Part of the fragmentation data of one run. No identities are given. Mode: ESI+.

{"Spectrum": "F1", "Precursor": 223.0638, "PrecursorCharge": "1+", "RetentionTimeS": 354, "mz": [79.1021, 90.0347, 91.0576, 133.1660, 198.8196, 199.9977, 223.0638], "intensity": [14.31, 13.12, 14.94, 14.44, 15.45, 13.11, 100.00]}

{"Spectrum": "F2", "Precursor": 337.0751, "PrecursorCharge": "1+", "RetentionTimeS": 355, "mz": [64.9777, 111.9535, 204.7579, 337.0725], "intensity": [81.84, 15.24, 17.66, 100.00]}

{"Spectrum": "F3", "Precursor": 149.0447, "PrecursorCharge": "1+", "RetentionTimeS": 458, "mz": [80.9478, 95.0489, 105.0335, 111.0439, 121.0283], "intensity": [3.86, 3.37, 100.00, 2.82, 7.80]}

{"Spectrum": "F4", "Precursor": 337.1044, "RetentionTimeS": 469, "mz": [54.7849, 55.3074, 60.4453, 64.9778, 67.2465, 67.6555, 68.1656, 79.6532, 92.6694, 104.2135, 200.9522, 337.1043], "intensity": [3.76, 4.79, 3.84, 71.53, 4.43, 4.39, 4.30, 4.43, 4.49, 4.70, 14.37, 100.00]}

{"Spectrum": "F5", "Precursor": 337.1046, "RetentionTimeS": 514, "mz": [64.9778, 123.0622, 200.9525, 325.8255, 337.1047], "intensity": [100.00, 4.80, 15.14, 5.03, 90.92]}

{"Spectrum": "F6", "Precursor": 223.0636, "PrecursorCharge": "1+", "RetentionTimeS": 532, "mz": [92.9486, 100.9987, 124.1175, 159.1849, 223.0630], "intensity": [16.86, 16.42, 15.17, 17.47, 100.00]}

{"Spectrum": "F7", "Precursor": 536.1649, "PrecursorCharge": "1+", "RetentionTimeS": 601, "mz": [73.0471, 91.0574, 149.0452, 167.0553, 223.0635, 225.0425, 227.0231, 239.0958, 281.0502, 283.0302, 299.0616, 344.9767, 359.0284, 415.0378, 509.2407], "intensity": [5.81, 24.94, 14.20, 41.89, 6.88, 3.00, 2.44, 9.37, 16.05, 4.76, 100.00, 13.59, 7.67, 9.17, 2.32]}

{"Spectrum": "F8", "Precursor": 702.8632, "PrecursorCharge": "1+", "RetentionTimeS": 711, "mz": [90.9766, 158.9639, 226.9514, 294.9382, 362.9272], "intensity": [49.76, 53.91, 100.00, 2.45, 11.70]}

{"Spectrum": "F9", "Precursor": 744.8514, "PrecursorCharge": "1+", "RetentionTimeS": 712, "mz": [51.9843, 64.0083, 64.9777, 90.9764, 158.9636, 181.8009, 200.9522, 226.9522, 336.9276, 404.9143], "intensity": [2.06, 2.25, 46.07, 6.44, 4.10, 3.22, 100.00, 7.61, 26.54, 5.49]}

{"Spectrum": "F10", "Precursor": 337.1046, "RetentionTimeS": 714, "mz": [64.9778, 200.9519, 337.1043], "intensity": [100.00, 15.52, 21.53]}

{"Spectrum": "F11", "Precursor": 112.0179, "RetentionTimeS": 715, "mz": [70.9421, 88.0043, 88.9524, 89.0019, 97.0095, 98.0072, 107.0124], "intensity": [12.87, 5.80, 7.03, 100.00, 4.29, 60.60, 4.17]}

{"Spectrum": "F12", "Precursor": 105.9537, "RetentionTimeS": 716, "mz": [60.9869, 64.9276, 78.9972, 97.0076, 99.0032], "intensity": [5.24, 55.13, 14.55, 100.00, 8.82]}

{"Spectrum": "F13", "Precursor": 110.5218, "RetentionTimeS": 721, "mz": [72.9373, 77.9988, 87.0040, 88.0041, 90.9476, 96.0092, 97.0094, 108.9582], "intensity": [4.77, 17.96, 100.00, 20.28, 4.93, 5.08, 7.29, 2.55]}

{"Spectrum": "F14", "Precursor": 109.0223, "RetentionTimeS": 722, "mz": [67.9352, 70.9420, 72.9374, 74.9978, 77.0012, 85.9456, 86.0064, 88.9524, 90.9477, 95.0116, 103.9560, 106.9628], "intensity": [54.30, 3.22, 5.44, 2.17, 12.47, 2.65, 100.00, 3.85, 4.80, 10.08, 2.05, 2.45]}

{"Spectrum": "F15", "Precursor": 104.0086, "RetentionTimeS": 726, "mz": [60.9869, 62.9294, 78.9972, 97.0076, 99.0032], "intensity": [4.50, 43.95, 14.43, 100.00, 6.90]}

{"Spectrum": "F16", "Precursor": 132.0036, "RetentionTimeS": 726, "mz": [62.9294, 72.9374, 73.0286, 88.0042, 89.0020, 90.9032, 90.9477, 97.0094, 98.0071, 99.0033, 100.0245, 103.9558, 108.9140, 108.9582, 113.9637, 115.9640, 117.9595, 121.9661, 122.0192], "intensity": [25.85, 100.00, 5.36, 39.72, 12.43, 19.21, 64.89, 19.04, 7.20, 21.29, 2.50, 2.76, 2.01, 22.80, 63.33, 7.43, 3.14, 21.14, 41.72]}

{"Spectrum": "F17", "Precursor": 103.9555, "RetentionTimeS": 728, "mz": [60.9868, 62.9294, 78.9972, 97.0076, 99.0032], "intensity": [4.75, 33.67, 14.28, 100.00, 5.79]}

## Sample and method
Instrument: Q Exactive
Run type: blank
Method: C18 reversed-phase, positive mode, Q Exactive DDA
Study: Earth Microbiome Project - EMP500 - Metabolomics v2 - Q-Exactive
